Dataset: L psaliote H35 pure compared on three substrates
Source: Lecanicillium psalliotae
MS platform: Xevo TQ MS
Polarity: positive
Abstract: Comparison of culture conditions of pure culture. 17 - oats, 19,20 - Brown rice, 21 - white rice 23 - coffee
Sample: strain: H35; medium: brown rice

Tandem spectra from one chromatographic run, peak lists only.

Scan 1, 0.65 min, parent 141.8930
mass/charge & Intensity \\
59.932 & 68 \\
60.986 & 139 \\
75.009 & 49 \\
89.038 & 53 \\
98.061 & 675 \\
98.131 & 146 \\
100.955 & 100 \\
102.012 & 999 \\
106.912 & 64 \\
114.096 & 86 \\
126.046 & 49 \\
127.109 & 116 \\
128.046 & 68 \\

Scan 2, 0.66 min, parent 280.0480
mass/charge & Intensity \\
136.056 & 147 \\
136.064 & 341 \\
194.984 & 48 \\
201.046 & 999 \\
202.045 & 43 \\
202.056 & 52 \\
222.814 & 46 \\
222.981 & 43 \\
237.013 & 44 \\
238.973 & 42 \\
240.736 & 51 \\
240.995 & 87 \\

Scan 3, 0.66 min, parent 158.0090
mass/charge & Intensity \\
74.941 & 57 \\
90.030 & 64 \\
91.055 & 48 \\
97.941 & 57 \\
106.990 & 93 \\
109.998 & 176 \\
112.077 & 307 \\
113.080 & 51 \\
115.967 & 121 \\
116.051 & 195 \\
119.036 & 999 \\
130.010 & 86 \\
134.062 & 57 \\
135.025 & 105 \\
135.054 & 227 \\
135.065 & 88 \\
144.045 & 552 \\
155.087 & 163 \\

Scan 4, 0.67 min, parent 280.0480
mass/charge & Intensity \\
74.025 & 51 \\
136.062 & 304 \\
166.053 & 41 \\
201.046 & 999 \\
202.052 & 79 \\
240.984 & 48 \\
242.001 & 49 \\
266.995 & 46 \\

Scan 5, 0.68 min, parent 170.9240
mass/charge & Intensity \\
88.982 & 172 \\
96.959 & 464 \\
105.011 & 101 \\
109.967 & 104 \\
112.933 & 143 \\
112.956 & 101 \\
112.984 & 181 \\
128.955 & 127 \\
129.011 & 286 \\
129.166 & 146 \\
130.008 & 999 \\
130.990 & 838 \\
131.925 & 162 \\
139.969 & 140 \\
148.997 & 120 \\
153.054 & 114 \\
156.045 & 159 \\
157.146 & 149 \\

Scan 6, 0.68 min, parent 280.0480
mass/charge & Intensity \\
136.063 & 251 \\
198.981 & 47 \\
201.047 & 999 \\
202.049 & 181 \\
229.029 & 51 \\
233.998 & 47 \\
238.978 & 70 \\
240.991 & 94 \\

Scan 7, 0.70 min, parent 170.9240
mass/charge & Intensity \\
60.986 & 108 \\
78.995 & 219 \\
88.981 & 121 \\
89.938 & 92 \\
89.945 & 104 \\
96.961 & 602 \\
99.004 & 94 \\
112.977 & 411 \\
112.985 & 213 \\
113.991 & 116 \\
128.949 & 439 \\
130.006 & 359 \\
130.066 & 120 \\
130.965 & 305 \\
130.995 & 999 \\
131.966 & 91 \\
132.080 & 94 \\
159.066 & 109 \\

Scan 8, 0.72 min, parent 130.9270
mass/charge & Intensity \\
63.028 & 876 \\
107.036 & 999 \\
114.030 & 964 \\

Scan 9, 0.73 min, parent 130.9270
mass/charge & Intensity \\
61.010 & 264 \\
75.003 & 999 \\
77.035 & 194 \\
86.025 & 440 \\
102.016 & 386 \\
104.007 & 305 \\
105.060 & 280 \\
116.046 & 293 \\
116.060 & 211 \\

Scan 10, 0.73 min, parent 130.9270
mass/charge & Intensity \\
77.042 & 681 \\
79.044 & 354 \\
92.051 & 999 \\
100.023 & 386 \\
102.013 & 318 \\
104.047 & 999 \\
105.058 & 295 \\
106.070 & 795 \\
116.046 & 545 \\

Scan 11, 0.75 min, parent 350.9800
mass/charge & Intensity \\
127.030 & 245 \\
129.015 & 676 \\
145.009 & 313 \\
163.016 & 211 \\
171.022 & 999 \\
175.015 & 268 \\
176.017 & 188 \\
182.974 & 270 \\
189.036 & 477 \\
198.981 & 274 \\
201.000 & 303 \\
215.010 & 250 \\
216.991 & 188 \\
220.121 & 421 \\
224.998 & 221 \\
243.006 & 909 \\
250.014 & 191 \\
269.240 & 267 \\

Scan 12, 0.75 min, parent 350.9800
mass/charge & Intensity \\
129.010 & 260 \\
145.007 & 803 \\
170.975 & 421 \\
171.022 & 999 \\
189.004 & 213 \\
199.019 & 195 \\
200.011 & 468 \\
201.002 & 324 \\
215.008 & 555 \\
216.992 & 292 \\
220.117 & 371 \\
229.006 & 227 \\
258.956 & 241 \\
266.998 & 195 \\
268.983 & 342 \\
281.000 & 238 \\
305.025 & 530 \\
308.059 & 636 \\

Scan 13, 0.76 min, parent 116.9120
mass/charge & Intensity \\
65.079 & 805 \\
78.059 & 999 \\
102.010 & 842 \\
107.894 & 955 \\

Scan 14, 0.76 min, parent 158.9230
mass/charge & Intensity \\
78.998 & 31 \\
91.052 & 46 \\
106.064 & 106 \\
112.075 & 54 \\
116.050 & 116 \\
117.054 & 63 \\
133.052 & 46 \\
134.060 & 52 \\
135.067 & 66 \\
144.045 & 999 \\

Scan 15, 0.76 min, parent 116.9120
mass/charge & Intensity \\
74.324 & 999 \\

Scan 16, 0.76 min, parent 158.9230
mass/charge & Intensity \\
106.066 & 56 \\
106.995 & 52 \\
116.051 & 232 \\
134.058 & 137 \\
135.064 & 90 \\
144.044 & 999 \\

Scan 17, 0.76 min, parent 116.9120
mass/charge & Intensity \\
61.010 & 380 \\
67.030 & 606 \\
102.008 & 311 \\
115.055 & 999 \\

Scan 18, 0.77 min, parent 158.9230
mass/charge & Intensity \\
107.048 & 68 \\
116.050 & 46 \\
116.978 & 40 \\
134.061 & 183 \\
135.067 & 80 \\
144.044 & 999 \\
145.047 & 52 \\

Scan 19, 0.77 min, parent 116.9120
mass/charge & Intensity \\
57.924 & 612 \\
59.074 & 428 \\
77.039 & 999 \\
79.056 & 347 \\
92.019 & 312 \\
92.030 & 482 \\
102.012 & 755 \\
115.056 & 383 \\

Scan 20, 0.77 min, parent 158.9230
mass/charge & Intensity \\
79.060 & 34 \\
89.039 & 34 \\
95.046 & 37 \\
96.042 & 36 \\
106.066 & 120 \\
116.051 & 155 \\
117.034 & 32 \\
133.053 & 46 \\
134.051 & 77 \\
134.063 & 73 \\
135.070 & 42 \\
144.045 & 999 \\
145.047 & 31 \\

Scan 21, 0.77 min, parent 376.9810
mass/charge & Intensity \\
147.025 & 168 \\
157.012 & 171 \\
178.009 & 293 \\
211.932 & 129 \\
212.997 & 145 \\
222.006 & 177 \\
236.941 & 168 \\
244.931 & 145 \\
267.981 & 284 \\
283.108 & 135 \\
291.052 & 195 \\
305.013 & 131 \\
315.030 & 155 \\
333.155 & 231 \\
335.165 & 999 \\
336.169 & 242 \\
337.190 & 377 \\
362.055 & 155 \\

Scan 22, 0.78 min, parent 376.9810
mass/charge & Intensity \\
135.995 & 213 \\
155.959 & 222 \\
183.022 & 222 \\
191.971 & 482 \\
202.034 & 252 \\
222.982 & 252 \\
224.013 & 166 \\
252.820 & 290 \\
273.032 & 354 \\
303.014 & 320 \\
314.024 & 188 \\
333.063 & 256 \\
333.149 & 371 \\
333.949 & 239 \\
334.159 & 235 \\
335.166 & 999 \\
359.188 & 389 \\
361.020 & 297 \\

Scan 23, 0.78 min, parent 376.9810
mass/charge & Intensity \\
66.047 & 255 \\
101.974 & 223 \\
159.011 & 293 \\
204.085 & 217 \\
210.969 & 385 \\
248.832 & 304 \\
252.185 & 244 \\
263.913 & 260 \\
270.011 & 331 \\
292.967 & 223 \\
300.012 & 250 \\
315.060 & 228 \\
315.957 & 358 \\
327.974 & 440 \\
333.143 & 461 \\
335.165 & 999 \\
336.174 & 352 \\
337.179 & 277 \\

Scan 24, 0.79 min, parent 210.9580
mass/charge & Intensity \\
66.999 & 218 \\
67.964 & 156 \\
93.897 & 140 \\
102.997 & 140 \\
111.920 & 168 \\
124.907 & 131 \\
140.067 & 333 \\
140.984 & 134 \\
152.070 & 227 \\
152.982 & 196 \\
168.179 & 146 \\
170.989 & 672 \\
171.023 & 165 \\
172.019 & 203 \\
173.000 & 999 \\
173.012 & 152 \\
173.028 & 162 \\
180.076 & 146 \\

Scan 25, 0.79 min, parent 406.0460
mass/charge & Intensity \\
211.015 & 235 \\
261.038 & 118 \\
272.047 & 155 \\
274.011 & 111 \\
277.020 & 126 \\
293.020 & 229 \\
303.013 & 201 \\
305.021 & 142 \\
321.019 & 999 \\
322.025 & 155 \\
331.014 & 180 \\
335.030 & 186 \\
349.011 & 325 \\
363.024 & 173 \\
377.004 & 310 \\
377.025 & 310 \\
391.029 & 190 \\
402.868 & 189 \\

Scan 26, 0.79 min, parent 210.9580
mass/charge & Intensity \\
82.030 & 517 \\
86.094 & 197 \\
124.043 & 231 \\
128.028 & 809 \\
154.999 & 279 \\
165.019 & 265 \\
165.091 & 299 \\
165.969 & 204 \\
166.059 & 292 \\
168.030 & 224 \\
169.011 & 245 \\
170.996 & 293 \\
171.016 & 238 \\
172.015 & 999 \\
172.026 & 353 \\
172.971 & 245 \\
193.078 & 455 \\
194.065 & 197 \\

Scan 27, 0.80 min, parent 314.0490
mass/charge & Intensity \\
97.029 & 106 \\
109.010 & 41 \\
115.025 & 30 \\
119.034 & 60 \\
136.061 & 999 \\
143.017 & 64 \\
162.079 & 42 \\
163.081 & 40 \\
178.075 & 53 \\
180.086 & 73 \\
180.902 & 35 \\
181.092 & 117 \\
182.089 & 41 \\
296.079 & 141 \\
296.099 & 42 \\

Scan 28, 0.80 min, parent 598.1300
mass/charge & Intensity \\
136.062 & 999 \\
152.052 & 126 \\
164.055 & 358 \\
280.138 & 154 \\
321.019 & 133 \\
335.032 & 158 \\
391.024 & 471 \\
392.031 & 166 \\
405.042 & 174 \\
412.053 & 147 \\
428.077 & 205 \\
438.055 & 436 \\
438.083 & 178 \\
456.073 & 229 \\
466.045 & 139 \\
466.063 & 210 \\
467.062 & 154 \\
570.112 & 319 \\

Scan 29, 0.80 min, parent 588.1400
mass/charge & Intensity \\
136.061 & 512 \\
189.982 & 213 \\
235.984 & 253 \\
248.992 & 747 \\
249.997 & 233 \\
262.002 & 290 \\
306.084 & 584 \\
321.011 & 196 \\
322.024 & 999 \\
323.026 & 186 \\
339.020 & 607 \\
350.084 & 255 \\
379.105 & 290 \\
381.032 & 227 \\
393.041 & 209 \\
394.037 & 376 \\
394.050 & 188 \\
498.082 & 213 \\

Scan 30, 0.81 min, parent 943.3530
mass/charge & Intensity \\
136.061 & 867 \\
137.058 & 57 \\
152.059 & 80 \\
268.095 & 570 \\
268.111 & 999 \\
269.105 & 214 \\
310.073 & 81 \\
350.101 & 140 \\
352.054 & 46 \\
352.071 & 86 \\
355.117 & 186 \\
380.075 & 45 \\
391.006 & 84 \\
394.097 & 202 \\
409.023 & 81 \\
410.023 & 51 \\
422.093 & 117 \\
484.092 & 499 \\

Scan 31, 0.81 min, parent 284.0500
mass/charge & Intensity \\
86.099 & 120 \\
124.034 & 109 \\
135.029 & 209 \\
136.061 & 201 \\
137.064 & 155 \\
141.071 & 152 \\
152.056 & 999 \\
164.063 & 114 \\
207.063 & 247 \\
240.065 & 171 \\
241.993 & 103 \\
246.032 & 122 \\
248.015 & 274 \\
249.178 & 231 \\
265.992 & 128 \\
266.022 & 122 \\
269.074 & 187 \\
270.074 & 163 \\

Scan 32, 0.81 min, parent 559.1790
mass/charge & Intensity \\
136.062 & 999 \\
137.057 & 98 \\
152.058 & 98 \\
206.082 & 136 \\
220.043 & 306 \\
222.012 & 170 \\
231.088 & 182 \\
264.991 & 309 \\
265.996 & 585 \\
274.068 & 313 \\
310.076 & 659 \\
317.051 & 118 \\
329.262 & 159 \\
352.084 & 279 \\
394.093 & 450 \\
453.109 & 336 \\
497.132 & 120 \\
523.252 & 340 \\

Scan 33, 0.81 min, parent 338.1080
mass/charge & Intensity \\
151.090 & 80 \\
174.079 & 314 \\
189.975 & 87 \\
195.092 & 112 \\
205.996 & 202 \\
206.103 & 999 \\
207.012 & 80 \\
207.103 & 95 \\
219.061 & 78 \\
248.014 & 207 \\
249.971 & 70 \\
250.030 & 106 \\
252.045 & 105 \\
253.982 & 95 \\
262.008 & 80 \\
274.993 & 109 \\
292.036 & 141 \\
304.105 & 83 \\

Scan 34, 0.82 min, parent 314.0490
mass/charge & Intensity \\
97.031 & 41 \\
136.060 & 136 \\
162.076 & 57 \\
163.061 & 41 \\
163.079 & 74 \\
164.056 & 47 \\
180.087 & 635 \\
181.089 & 999 \\
182.094 & 51 \\
274.984 & 46 \\
275.987 & 51 \\

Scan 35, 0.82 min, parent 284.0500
mass/charge & Intensity \\
106.030 & 170 \\
113.958 & 147 \\
124.039 & 867 \\
163.049 & 134 \\
164.069 & 167 \\
179.079 & 145 \\
194.039 & 123 \\
197.034 & 202 \\
224.013 & 257 \\
238.028 & 130 \\
238.066 & 156 \\
246.031 & 207 \\
247.035 & 816 \\
248.008 & 999 \\
248.038 & 266 \\
265.045 & 594 \\
266.027 & 439 \\
268.125 & 374 \\

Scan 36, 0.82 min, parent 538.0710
mass/charge & Intensity \\
162.050 & 169 \\
227.067 & 292 \\
239.977 & 530 \\
275.980 & 194 \\
276.005 & 277 \\
277.026 & 275 \\
277.971 & 999 \\
321.023 & 296 \\
347.014 & 165 \\
350.009 & 637 \\
351.005 & 234 \\
354.961 & 179 \\
377.010 & 656 \\
436.068 & 348 \\
454.074 & 169 \\
464.056 & 189 \\
492.046 & 461 \\
538.069 & 195 \\

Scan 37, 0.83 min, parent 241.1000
mass/charge & Intensity \\
87.965 & 269 \\
146.029 & 164 \\
155.029 & 170 \\
162.057 & 249 \\
180.019 & 160 \\
180.063 & 144 \\
181.026 & 435 \\
193.139 & 231 \\
200.005 & 246 \\
200.048 & 270 \\
201.952 & 138 \\
204.023 & 664 \\
206.001 & 159 \\
222.039 & 205 \\
224.013 & 999 \\
224.134 & 274 \\
225.039 & 130 \\
241.098 & 157 \\

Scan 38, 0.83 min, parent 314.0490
mass/charge & Intensity \\
136.062 & 50 \\
162.075 & 79 \\
163.080 & 85 \\
180.087 & 728 \\
181.090 & 999 \\
182.091 & 142 \\
275.979 & 35 \\
276.005 & 31 \\

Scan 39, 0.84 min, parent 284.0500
mass/charge & Intensity \\
106.027 & 110 \\
124.039 & 999 \\
125.043 & 51 \\
202.007 & 59 \\
211.118 & 69 \\
238.026 & 125 \\
238.063 & 67 \\
239.018 & 70 \\
240.052 & 82 \\
246.046 & 55 \\
247.038 & 444 \\
248.012 & 403 \\
248.039 & 65 \\
250.070 & 97 \\
265.049 & 137 \\
266.028 & 144 \\
266.049 & 82 \\
268.076 & 64 \\

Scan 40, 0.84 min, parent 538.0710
mass/charge & Intensity \\
229.031 & 397 \\
277.977 & 999 \\
321.015 & 289 \\
337.037 & 379 \\
348.008 & 278 \\
377.014 & 267 \\
378.991 & 197 \\
389.057 & 316 \\
409.069 & 181 \\
410.008 & 197 \\
440.025 & 185 \\
460.051 & 174 \\
466.039 & 301 \\
480.053 & 309 \\
482.440 & 405 \\
492.057 & 396 \\
493.055 & 402 \\
494.054 & 181 \\

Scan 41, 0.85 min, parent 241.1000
mass/charge & Intensity \\
140.061 & 358 \\
180.058 & 366 \\
181.025 & 359 \\
182.958 & 249 \\
198.932 & 183 \\
199.039 & 200 \\
199.958 & 194 \\
200.045 & 232 \\
201.042 & 220 \\
201.954 & 337 \\
202.987 & 216 \\
204.023 & 999 \\
206.003 & 429 \\
218.055 & 235 \\
224.008 & 874 \\
224.053 & 755 \\
225.037 & 201 \\
227.051 & 242 \\

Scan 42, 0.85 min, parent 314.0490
mass/charge & Intensity \\
136.061 & 36 \\
162.077 & 100 \\
163.081 & 82 \\
180.089 & 798 \\
181.091 & 999 \\
182.093 & 110 \\
275.992 & 34 \\

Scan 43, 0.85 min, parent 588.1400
mass/charge & Intensity \\
180.091 & 417 \\
317.120 & 326 \\
345.978 & 630 \\
347.032 & 235 \\
363.902 & 399 \\
366.031 & 257 \\
366.055 & 275 \\
414.956 & 245 \\
453.014 & 276 \\
453.737 & 349 \\
456.075 & 602 \\
457.086 & 483 \\
480.036 & 303 \\
482.011 & 331 \\
487.070 & 367 \\
507.024 & 999 \\
509.031 & 229 \\
510.016 & 541 \\

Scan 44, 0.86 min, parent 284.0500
mass/charge & Intensity \\
124.041 & 999 \\
125.041 & 79 \\
152.058 & 61 \\
205.991 & 64 \\
224.019 & 61 \\
243.045 & 70 \\
246.038 & 99 \\
247.036 & 412 \\
248.000 & 80 \\
248.015 & 291 \\
250.031 & 56 \\
250.071 & 82 \\
265.040 & 136 \\
266.017 & 85 \\
266.049 & 79 \\
268.121 & 82 \\
268.966 & 58 \\
268.980 & 126 \\

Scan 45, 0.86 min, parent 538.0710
mass/charge & Intensity \\
117.052 & 311 \\
233.986 & 188 \\
277.974 & 999 \\
284.998 & 191 \\
294.053 & 218 \\
321.017 & 798 \\
362.068 & 327 \\
387.986 & 179 \\
397.013 & 269 \\
413.988 & 448 \\
436.056 & 483 \\
437.055 & 234 \\
460.071 & 269 \\
465.037 & 179 \\
465.277 & 210 \\
478.089 & 366 \\
493.055 & 226 \\
538.068 & 245 \\

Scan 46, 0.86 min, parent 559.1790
mass/charge & Intensity \\
180.089 & 252 \\
252.038 & 631 \\
299.057 & 279 \\
335.037 & 203 \\
336.044 & 212 \\
365.093 & 230 \\
443.028 & 227 \\
446.077 & 241 \\
460.057 & 999 \\
461.051 & 313 \\
478.074 & 316 \\
479.069 & 260 \\
480.046 & 200 \\
481.055 & 197 \\
494.054 & 223 \\
521.983 & 271 \\
522.055 & 222 \\
540.071 & 312 \\

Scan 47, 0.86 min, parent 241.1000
mass/charge & Intensity \\
102.093 & 189 \\
140.031 & 204 \\
154.994 & 177 \\
157.969 & 166 \\
162.053 & 208 \\
165.036 & 276 \\
181.030 & 367 \\
190.034 & 561 \\
198.064 & 218 \\
200.048 & 346 \\
200.995 & 169 \\
201.036 & 179 \\
201.963 & 166 \\
204.023 & 999 \\
206.003 & 192 \\
217.978 & 311 \\
218.014 & 198 \\
224.017 & 466 \\

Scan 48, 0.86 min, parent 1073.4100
mass/charge & Intensity \\
152.061 & 999 \\
206.050 & 136 \\
506.476 & 348 \\
513.989 & 116 \\
528.018 & 636 \\
554.340 & 124 \\
581.710 & 180 \\
616.478 & 120 \\
633.381 & 128 \\
643.827 & 124 \\
715.000 & 124 \\
720.827 & 260 \\
732.439 & 136 \\
741.349 & 128 \\
764.399 & 136 \\
789.398 & 260 \\
793.002 & 120 \\
847.443 & 655 \\

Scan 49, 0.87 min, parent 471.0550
mass/charge & Intensity \\
204.023 & 495 \\
222.034 & 369 \\
224.012 & 747 \\
246.034 & 238 \\
248.012 & 118 \\
264.045 & 129 \\
266.025 & 389 \\
308.034 & 72 \\
347.060 & 434 \\
348.064 & 61 \\
349.037 & 83 \\
365.071 & 415 \\
367.043 & 95 \\
367.065 & 69 \\
391.049 & 149 \\
409.061 & 999 \\
410.063 & 257 \\
411.060 & 59 \\

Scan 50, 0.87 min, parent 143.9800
mass/charge & Intensity \\
60.985 & 136 \\
78.994 & 52 \\
88.981 & 51 \\
89.040 & 613 \\
102.013 & 970 \\
104.951 & 72 \\
116.051 & 999 \\
116.115 & 56 \\
117.037 & 53 \\
117.054 & 186 \\
118.061 & 58 \\
119.062 & 37 \\
122.024 & 72 \\
124.927 & 37 \\
128.051 & 202 \\
130.000 & 52 \\
130.010 & 206 \\
135.048 & 104 \\

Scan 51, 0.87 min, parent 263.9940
mass/charge & Intensity \\
136.061 & 999 \\
181.030 & 55 \\
204.022 & 343 \\
205.029 & 32 \\
206.005 & 169 \\
222.032 & 177 \\
223.037 & 57 \\
224.014 & 502 \\
225.017 & 59 \\
232.016 & 61 \\
232.027 & 37 \\
246.031 & 69 \\
250.028 & 135 \\

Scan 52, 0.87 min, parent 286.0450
mass/charge & Intensity \\
106.028 & 108 \\
124.040 & 999 \\
139.041 & 66 \\
146.979 & 49 \\
175.979 & 50 \\
197.035 & 64 \\
217.000 & 48 \\
228.042 & 37 \\
230.007 & 50 \\
246.025 & 89 \\
247.990 & 52 \\
248.008 & 58 \\
250.063 & 54 \\
267.020 & 42 \\
268.081 & 62 \\
268.105 & 42 \\
268.970 & 87 \\
272.058 & 83 \\

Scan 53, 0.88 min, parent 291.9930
mass/charge & Intensity \\
102.998 & 112 \\
130.992 & 132 \\
145.010 & 109 \\
159.023 & 189 \\
224.012 & 133 \\
232.020 & 266 \\
233.996 & 603 \\
235.997 & 97 \\
246.032 & 639 \\
248.012 & 999 \\
249.019 & 101 \\
250.030 & 472 \\
252.008 & 710 \\
258.034 & 130 \\
264.046 & 256 \\
265.030 & 150 \\
266.024 & 168 \\
274.025 & 99 \\

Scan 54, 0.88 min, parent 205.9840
mass/charge & Intensity \\
123.045 & 104 \\
131.037 & 72 \\
132.044 & 264 \\
144.039 & 98 \\
144.052 & 128 \\
146.970 & 128 \\
158.957 & 364 \\
160.038 & 191 \\
160.952 & 246 \\
162.049 & 101 \\
165.009 & 71 \\
166.039 & 76 \\
168.006 & 111 \\
169.039 & 94 \\
188.034 & 999 \\
189.036 & 124 \\
191.034 & 359 \\
191.045 & 126 \\

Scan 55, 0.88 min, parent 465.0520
mass/charge & Intensity \\
204.024 & 275 \\
293.024 & 312 \\
317.026 & 259 \\
321.021 & 549 \\
321.061 & 336 \\
335.033 & 881 \\
349.020 & 334 \\
373.055 & 347 \\
375.016 & 306 \\
375.033 & 497 \\
377.049 & 426 \\
378.057 & 383 \\
389.029 & 365 \\
389.046 & 999 \\
391.015 & 287 \\
391.045 & 305 \\
405.043 & 851 \\
420.061 & 277 \\

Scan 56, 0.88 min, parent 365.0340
mass/charge & Intensity \\
212.949 & 184 \\
219.952 & 197 \\
223.046 & 163 \\
224.011 & 153 \\
236.108 & 507 \\
237.963 & 163 \\
276.029 & 153 \\
277.977 & 170 \\
283.985 & 272 \\
292.029 & 300 \\
300.064 & 630 \\
301.054 & 153 \\
304.043 & 155 \\
322.014 & 174 \\
323.986 & 174 \\
346.074 & 196 \\
347.047 & 209 \\
347.068 & 999 \\

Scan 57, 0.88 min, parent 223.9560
mass/charge & Intensity \\
97.970 & 230 \\
135.063 & 97 \\
139.034 & 249 \\
140.963 & 124 \\
142.902 & 110 \\
145.009 & 120 \\
155.027 & 117 \\
159.019 & 148 \\
164.061 & 126 \\
168.946 & 175 \\
181.987 & 129 \\
182.040 & 161 \\
183.023 & 999 \\
183.932 & 129 \\
185.035 & 105 \\
186.023 & 109 \\
186.036 & 99 \\
195.029 & 95 \\

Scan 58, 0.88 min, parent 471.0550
mass/charge & Intensity \\
204.023 & 560 \\
222.034 & 382 \\
224.013 & 749 \\
225.016 & 67 \\
246.033 & 293 \\
248.013 & 112 \\
264.043 & 156 \\
266.024 & 397 \\
267.027 & 68 \\
347.061 & 399 \\
349.043 & 93 \\
365.072 & 380 \\
366.076 & 90 \\
367.052 & 165 \\
391.051 & 169 \\
409.060 & 999 \\
410.065 & 253 \\
427.070 & 72 \\

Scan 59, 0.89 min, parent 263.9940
mass/charge & Intensity \\
136.061 & 999 \\
152.030 & 50 \\
181.028 & 85 \\
185.005 & 32 \\
190.032 & 34 \\
204.023 & 594 \\
205.027 & 61 \\
206.003 & 251 \\
207.010 & 41 \\
222.035 & 277 \\
223.034 & 34 \\
224.012 & 717 \\
225.014 & 73 \\
225.033 & 56 \\
232.017 & 214 \\
246.028 & 52 \\
248.014 & 90 \\
250.028 & 128 \\

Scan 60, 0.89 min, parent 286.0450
mass/charge & Intensity \\
84.083 & 68 \\
124.039 & 999 \\
139.088 & 99 \\
163.058 & 99 \\
183.018 & 65 \\
200.014 & 62 \\
211.036 & 59 \\
229.035 & 73 \\
239.052 & 66 \\
243.042 & 108 \\
244.040 & 100 \\
246.023 & 153 \\
247.991 & 95 \\
248.010 & 111 \\
249.048 & 83 \\
250.061 & 61 \\
250.075 & 66 \\
268.120 & 92 \\
